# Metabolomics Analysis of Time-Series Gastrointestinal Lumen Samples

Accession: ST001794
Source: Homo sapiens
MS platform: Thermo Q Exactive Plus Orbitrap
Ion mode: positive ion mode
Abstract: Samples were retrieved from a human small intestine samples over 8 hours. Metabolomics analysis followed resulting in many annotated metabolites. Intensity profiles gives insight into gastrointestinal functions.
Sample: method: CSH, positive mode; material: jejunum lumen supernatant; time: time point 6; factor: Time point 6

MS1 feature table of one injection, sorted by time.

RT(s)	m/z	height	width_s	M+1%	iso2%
501	291.244	1.5e5	2	-	-
501	431.240	1.2e5	2	-	-
501	140.998	1.2e5	12	-	-
501	378.299	1.1e5	11	-	-
501	360.325	1.0e5	7	-	-
501	682.809	8.5e4	7	-	-
502	588.821	9.7e4	17	-	-
503	239.150	1.1e5	23	-	-
503	298.275	1.7e5	24	-	-
503	214.065	1.3e5	8	-	-
503	462.875	1.1e5	5	-	-
503	178.123	1.0e5	9	-	-
503	214.953	9.5e4	8	-	-
504	142.997	2.7e5	17	-	-
504	431.919	9.3e4	7	-	-
504	142.004	3.6e5	16	-	-
504	672.629	2.1e5	5	55	-
504	650.647	1.1e5	5	31	-
505	456.858	1.2e5	4	-	-
505	448.352	9.7e4	5	-	-
505	264.930	1.3e5	3	-	-
506	196.119	1.1e5	14	-	-
506	617.550	9.9e4	3	-	-
506	332.221	9.4e4	3	-	-
506	600.848	9.3e4	4	-	-
506	198.134	8.5e4	13	-	-
506	214.031	5.4e5	6	-	-
506	196.160	1.7e5	11	-	-
506	214.120	1.3e5	6	-	-
506	196.162	1.2e5	10	-	-
506	214.057	8.5e4	13	-	-
507	734.827	1.1e5	5	-	-
507	546.833	9.5e4	5	-	-
507	170.028	1.0e5	6	-	-
508	214.150	5.4e5	3	-	-
508	447.906	9.5e4	4	-	-
508	256.047	9.0e4	5	-	-
508	196.222	9.9e4	3	-	-
509	832.705	1.4e5	3	71	-
509	158.020	1.3e5	5	-	-
509	257.169	9.0e4	7	-	-
509	536.439	9.7e4	4	-	-
510	913.749	1.1e5	3	-	-
510	644.850	9.8e4	6	-	-
511	159.027	1.4e5	10	-	-
511	397.381	1.4e5	13	-	-
511	885.718	1.1e5	4	-	-
511	140.127	9.0e4	3	-	-
511	158.064	9.0e4	5	-	-
511	199.182	8.1e4	12	-	-
512	125.987	1.3e5	5	-	-
512	858.721	1.2e5	3	31	-
512	321.261	1.1e5	6	-	-
512	401.375	1.1e5	5	-	-
512	312.255	1.0e5	4	-	-
512	209.202	1.3e5	5	-	-
513	863.678	5.0e5	5	74	25
513	490.872	1.3e5	5	-	-
513	196.157	8.6e4	9	-	-
513	469.331	1.3e5	5	-	-
513	158.022	9.9e4	3	-	-
513	228.234	9.8e4	5	-	-
514	478.846	1.3e5	13	-	-
514	214.145	5.0e5	3	-	-
514	383.365	1.7e5	22	-	-
514	304.262	1.5e5	5	-	-
515	236.169	1.5e5	16	-	-
515	232.115	1.3e5	8	-	-
515	310.239	8.9e4	2	-	-
515	566.891	1.1e5	3	-	-
516	534.874	2.2e5	32	-	-
516	196.181	1.6e5	5	-	-
517	415.213	9.0e4	3	-	-
517	786.841	8.4e4	4	-	-
517	214.064	2.3e5	7	-	-
517	624.850	1.0e5	9	-	-
517	200.953	9.0e4	8	-	-
517	196.162	1.2e5	6	-	-
517	712.838	1.0e5	4	-	-
517	592.833	8.9e4	7	-	-
517	257.169	8.7e4	9	-	-
518	196.160	1.6e5	6	-	-
518	159.027	1.2e5	3	-	-
518	422.328	1.2e5	2	-	-
518	243.943	1.1e5	7	-	-
518	399.396	9.4e4	6	-	-
518	130.154	8.5e4	5	-	-
519	626.351	1.4e5	6	-	-
520	214.068	1.9e5	18	-	-
520	281.268	1.2e5	5	-	-
521	142.997	2.7e5	14	-	-
521	556.862	1.8e5	15	-	-
521	196.222	9.4e4	10	-	-
522	416.375	1.1e5	3	-	-
522	142.160	1.1e5	3	-	-
522	196.220	1.0e5	11	-	-
522	692.837	1.8e5	12	-	-
522	218.085	1.5e5	8	-	-
523	183.195	1.1e5	2	-	-
523	718.855	9.0e4	17	-	-
523	214.054	8.3e4	5	-	-
524	346.882	1.1e5	5	-	-
524	588.821	9.0e4	9	-	-
525	214.110	3.1e5	20	-	-
525	214.065	1.5e5	3	-	-
525	353.268	8.9e4	7	-	-
526	449.155	1.0e5	3	-	-
526	234.116	8.5e4	9	-	-
526	156.139	8.4e4	11	-	-
526	186.045	8.3e4	25	-	-
527	284.911	1.3e5	3	-	-
527	215.106	1.1e5	2	-	-
527	524.845	1.1e5	4	-	-
527	257.169	9.6e4	10	-	-
527	152.144	8.7e4	6	-	-
527	181.170	1.3e5	6	-	-
527	592.834	9.2e4	2	-	-
527	157.991	9.2e4	9	-	-
528	160.015	1.1e5	4	-	-
529	198.135	9.9e4	9	-	-
529	209.202	1.9e5	3	-	-
529	478.845	1.4e5	4	-	-
529	196.120	1.0e5	10	-	-
529	140.998	1.0e5	6	-	-
529	447.905	1.0e5	5	-	-
529	170.154	9.2e4	8	-	-
530	360.325	8.3e4	9	-	-
530	346.882	1.1e5	9	-	-
530	228.234	8.8e4	7	-	-
531	352.247	1.6e5	4	-	-
531	342.870	1.2e5	5	-	-
531	122.097	1.0e5	4	-	-
531	381.300	9.8e4	3	-	-
531	332.221	8.9e4	12	-	-
531	385.380	1.2e5	4	-	-
531	218.152	1.1e5	4	-	-
532	220.168	1.1e5	3	-	-
532	152.144	8.3e4	8	-	-
532	789.597	1.4e5	4	39	-
532	431.919	9.3e4	17	-	-
532	140.998	9.8e4	5	-	-
533	214.036	5.0e5	4	9	-
533	151.097	1.9e5	34	-	-
533	773.622	1.8e5	4	53	-
533	199.181	1.1e5	3	-	-
533	196.181	1.7e5	15	-	-
533	158.035	1.4e5	25	-	-
533	215.106	1.2e5	4	-	-
534	177.022	9.5e4	15	-	-
534	546.833	1.2e5	5	-	-
534	256.047	9.9e4	11	-	-
535	449.156	1.0e5	3	-	-
535	372.048	8.7e4	4	-	-
535	125.108	5.3e5	169	-	-
535	159.027	1.6e5	26	-	-
535	241.223	1.0e5	26	-	-
535	252.233	8.5e4	7	-	-
536	214.030	4.6e5	5	-	-
536	232.115	1.1e5	41	-	-
536	196.160	1.5e5	10	-	-
537	227.956	1.2e5	5	-	-
537	178.123	1.1e5	3	-	-
537	213.229	1.7e5	9	-	-
537	217.099	9.1e4	6	-	-
538	197.168	1.2e5	14	-	-
538	210.059	1.6e5	14	-	-
538	158.020	1.2e5	4	-	-
538	196.120	1.2e5	5	-	-
538	157.991	1.1e5	10	-	-
538	412.855	1.0e5	3	-	-
538	283.284	9.8e4	4	-	-
539	214.068	1.7e5	11	-	-
539	399.396	1.3e5	3	-	-
539	199.184	9.1e4	8	-	-
540	533.528	3.8e5	5	-	-
540	644.851	9.2e4	5	-	-
540	534.454	9.1e4	5	-	-
540	158.064	8.9e4	15	-	-
541	196.181	1.6e5	7	-	-
541	532.860	8.6e4	10	-	-
541	128.954	1.1e5	4	-	-
541	215.152	8.5e4	13	-	-
543	865.692	2.2e5	5	-	-
543	469.331	1.9e5	8	-	-
543	140.998	1.5e5	7	-	-
543	366.374	1.2e5	3	-	-
543	626.351	1.2e5	3	-	-
544	804.550	4.6e5	11	31	-
544	217.106	3.6e5	119	-	-
544	913.750	9.1e4	5	-	-
544	776.814	8.5e4	10	-	-
544	238.069	9.8e4	15	-	-
545	196.122	9.5e4	4	-	-
545	241.223	8.6e4	9	-	-
545	186.055	8.4e4	4	-	-
546	198.197	1.3e5	4	-	-
546	592.833	8.9e4	5	-	-
546	398.899	1.3e5	3	-	-
547	214.957	1.3e5	3	-	-
547	142.160	1.0e5	4	-	-
547	430.245	3.5e5	175	-	-
547	196.181	1.7e5	7	-	-
547	170.028	9.1e4	3	-	-
547	734.826	9.0e4	8	-	-
547	224.202	2.1e5	203	-	-
548	297.263	1.3e5	5	-	-
548	626.351	1.6e5	5	-	-
549	155.155	1.1e5	5	-	-
549	214.116	1.5e5	10	-	-
550	195.187	1.4e5	8	-	-
550	304.262	1.8e5	6	-	-
550	196.160	1.5e5	9	-	-
550	152.071	1.3e5	2	-	-
550	268.228	1.0e5	6	-	-
550	489.894	9.6e4	6	-	-
551	170.028	8.6e4	8	-	-
552	214.123	1.1e5	1	-	-
552	160.032	9.5e4	6	-	-
552	200.953	8.9e4	4	-	-
552	142.001	8.7e4	11	-	-
552	302.142	1.1e5	3	-	-
553	692.837	1.4e5	4	-	-
553	198.197	1.4e5	5	-	-
553	492.886	8.9e4	16	-	-
553	214.064	1.4e5	6	-	-
553	125.987	1.2e5	4	-	-
553	156.139	9.6e4	2	-	-
553	214.075	5.1e5	38	-	-
553	278.249	8.1e4	5	-	-
554	214.113	2.2e5	5	-	-
554	257.169	9.5e4	7	-	-
554	180.160	1.4e5	3	-	-
554	159.027	1.3e5	13	-	-
554	602.863	1.1e5	5	-	-
554	140.998	1.1e5	8	-	-
554	694.540	9.4e4	3	-	-
555	142.997	3.0e5	28	-	-
555	227.207	1.4e5	6	-	-
555	397.380	1.2e5	6	-	-
555	350.232	9.3e4	4	-	-
555	213.192	9.8e4	7	-	-
556	239.150	9.5e4	7	-	-
556	197.168	9.0e4	18	-	-
556	214.106	5.5e5	102	-	-
556	336.231	1.1e5	3	-	-
556	786.842	1.1e5	4	-	-
556	600.847	1.1e5	5	-	-
556	196.221	1.0e5	16	-	-
556	379.918	1.0e5	11	-	-
556	167.035	9.7e4	2	-	-
556	214.055	9.0e4	8	-	-
556	332.221	8.8e4	9	-	-
556	383.333	8.5e4	6	-	-
557	196.180	1.3e5	7	-	-
558	158.020	1.3e5	4	-	-
558	218.152	1.1e5	8	-	-
558	144.139	9.6e4	3	-	-
558	196.122	9.3e4	3	-	-
558	141.139	1.1e5	3	-	-
558	233.123	9.9e4	2	-	-
559	198.197	1.4e5	3	-	-
559	734.826	9.5e4	3	-	-
559	592.834	8.4e4	10	-	-
559	214.030	5.2e5	4	10	-
560	158.035	1.3e5	34	-	-
560	214.145	5.3e5	3	-	-
560	140.998	9.9e4	5	-	-
560	198.134	9.2e4	3	-	-
560	682.809	9.1e4	7	-	-
560	456.858	8.9e4	9	-	-
561	334.237	2.1e5	4	-	-
561	744.854	1.2e5	5	-	-
561	414.870	1.2e5	5	-	-
561	160.015	1.2e5	3	-	-
561	854.830	8.6e4	9	-	-
562	215.106	1.2e5	11	-	-
562	321.261	1.1e5	5	-	-
562	319.245	1.1e5	2	-	-
563	214.113	1.8e5	5	-	-
563	164.137	1.1e5	4	-	-
563	198.197	1.6e5	3	-	-
563	234.116	8.4e4	7	-	-
564	450.343	1.1e5	5	-	-
564	142.997	3.2e5	68	-	-
564	170.028	8.9e4	6	-	-
565	291.244	1.2e5	7	-	-
565	196.162	1.3e5	16	-	-
565	422.328	1.3e5	6	-	-
566	159.027	1.7e5	16	-	-
566	257.169	9.8e4	3	-	-
566	142.004	3.9e5	49	-	-
566	354.896	1.7e5	4	-	-
566	198.197	1.2e5	3	-	-
566	166.160	9.6e4	2	-	-
566	363.931	8.5e4	2	-	-
567	492.886	9.5e4	4	-	-
567	132.139	9.0e4	16	-	-
567	198.958	9.0e4	3	-	-
567	644.851	8.8e4	2	-	-
567	431.240	8.5e4	7	-	-
567	214.958	2.0e5	6	-	-
567	213.228	1.9e5	8	-	-
567	170.154	9.3e4	3	-	-
568	214.117	1.6e5	15	-	-
568	416.375	8.9e4	28	-	-
568	155.155	8.4e4	12	-	-
568	199.184	8.2e4	4	-	-
568	360.325	1.0e5	4	-	-
568	228.234	9.0e4	7	-	-
569	214.144	3.2e5	5	-	-
569	196.160	1.6e5	16	-	-
569	128.954	1.2e5	3	-	-
569	214.150	5.2e5	4	-	-
569	318.242	4.2e5	76	-	-
569	771.609	3.2e5	3	64	-
569	766.653	2.0e5	3	58	-
569	304.262	1.7e5	4	-	-
569	787.581	1.7e5	3	67	-
569	214.061	1.2e5	5	-	-
569	381.299	1.1e5	4	-	-
569	310.239	1.0e5	7	-	-
569	359.328	9.5e4	6	-	-
569	158.020	1.2e5	11	-	-
570	256.047	1.2e5	6	-	-
570	140.998	1.1e5	3	-	-
571	145.018	9.8e4	8	-	-
571	339.346	9.1e4	7	-	-
571	196.122	9.4e4	4	-	-
572	880.722	3.5e5	4	61	26
572	196.180	1.6e5	5	-	-
572	908.750	1.6e5	4	85	-
572	901.650	1.2e5	3	-	-
573	302.142	1.1e5	8	-	-
573	187.127	1.1e5	3	-	-
573	588.822	1.1e5	3	-	-
573	887.683	1.3e5	3	-	-
573	372.048	8.9e4	8	-	-
574	196.158	1.5e5	3	-	-
574	734.827	8.6e4	7	-	-
574	214.116	1.8e5	7	-	-
574	140.998	9.0e4	7	-	-
575	799.758	3.5e5	4	57	-
575	855.821	2.6e5	4	51	-
575	841.805	2.0e5	5	77	-
575	214.068	1.9e5	9	-	-
575	1166.961	1.7e5	4	77	-
575	775.675	1.5e5	4	-	-
575	196.160	1.5e5	5	-	-
575	462.875	1.3e5	2	-	-
576	214.110	3.4e5	14	-	-
576	196.181	1.7e5	7	-	-
576	744.854	1.4e5	3	-	-
576	199.182	8.8e4	7	-	-
576	414.870	1.2e5	2	-	-
576	546.833	1.2e5	5	-	-
577	215.106	1.1e5	7	-	-
577	158.063	9.4e4	9	-	-
578	196.162	1.2e5	5	-	-
578	256.047	9.8e4	3	-	-
578	206.895	8.8e4	3	-	-
579	761.645	1.1e5	4	42	-
579	196.122	9.7e4	5	-	-
579	124.087	9.0e4	17	-	-
579	260.095	8.5e4	9	-	-
579	561.560	9.0e4	3	-	-
580	214.030	5.4e5	3	-	-
580	196.220	1.1e5	13	-	-
580	200.193	1.7e5	18	-	-
580	220.168	1.2e5	5	-	-
580	160.032	1.0e5	4	-	-
580	786.842	1.0e5	4	-	-
581	142.004	3.6e5	8	-	-
581	198.179	1.9e5	3	-	-
581	214.068	1.6e5	4	-	-
581	431.240	1.2e5	4	-	-
582	152.071	9.6e4	3	-	-
582	682.809	9.3e4	14	-	-
583	196.119	1.1e5	4	-	-
583	140.998	9.8e4	5	-	-
583	854.830	9.0e4	6	-	-
583	198.196	1.2e5	3	-	-
583	217.099	9.2e4	7	-	-
583	186.186	8.7e4	11	-	-
584	220.052	1.5e5	14	-	-
584	159.027	1.2e5	5	-	-
584	197.168	1.1e5	54	-	-
584	199.184	8.3e4	11	-	-
584	214.113	2.6e5	5	-	-
584	196.181	1.7e5	7	-	-
584	198.958	1.0e5	6	-	-
585	745.649	1.4e5	5	-	-
585	198.197	1.3e5	3	-	-
585	152.948	9.4e4	11	-	-
586	140.998	1.3e5	7	-	-
586	450.343	9.7e4	5	-	-
587	624.851	1.1e5	6	-	-
587	214.121	1.0e5	8	-	-
588	215.106	1.1e5	5	-	-
588	187.127	9.5e4	10	-	-
588	297.263	1.6e5	17	-	-
